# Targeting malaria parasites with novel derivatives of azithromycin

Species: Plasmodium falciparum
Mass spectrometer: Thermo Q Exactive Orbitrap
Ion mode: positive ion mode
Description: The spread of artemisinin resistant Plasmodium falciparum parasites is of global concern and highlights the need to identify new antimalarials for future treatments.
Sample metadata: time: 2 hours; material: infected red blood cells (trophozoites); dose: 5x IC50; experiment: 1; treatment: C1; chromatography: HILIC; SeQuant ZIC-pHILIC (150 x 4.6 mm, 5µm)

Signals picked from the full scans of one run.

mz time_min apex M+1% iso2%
241.031 16.36 3.5e4 - -
340.328 16.36 3.3e4 - -
234.145 16.38 1.2e5 - -
276.196 16.38 9.6e4 - -
502.250 16.38 9.5e4 29 -
273.037 16.38 7.3e4 - -
724.718 16.38 4.6e4 - -
405.198 16.38 4.2e4 - -
340.717 16.38 4.2e4 - -
398.324 16.38 4.0e4 - -
212.068 16.38 3.4e4 - -
227.145 16.38 3.3e4 - -
606.758 16.38 3.1e4 - -
291.047 16.38 2.8e4 - -
237.015 16.38 2.8e4 - -
143.091 16.38 2.7e4 - -
374.849 16.38 2.7e4 - -
304.161 16.39 1.1e5 - -
453.258 16.39 3.3e4 - -
996.665 16.39 3.0e4 - -
272.873 16.41 1.7e5 - -
800.709 16.41 4.9e4 - -
626.739 16.41 4.9e4 - -
226.180 16.41 3.9e4 - -
300.096 16.41 2.8e4 - -
212.129 16.41 2.8e4 - -
167.053 16.41 2.5e4 - -
604.759 16.42 9.7e4 - -
392.831 16.42 5.1e4 - -
822.691 16.42 3.6e4 - -
938.643 16.42 2.6e4 - -
920.670 16.42 2.5e4 - -
506.782 16.44 1.7e5 - -
508.781 16.44 4.2e4 - -
860.649 16.44 3.4e4 - -
742.690 16.44 2.6e4 - -
221.042 16.44 2.6e4 - -
408.806 16.46 9.0e4 - -
333.146 16.46 8.5e4 - -
762.672 16.46 4.8e4 - -
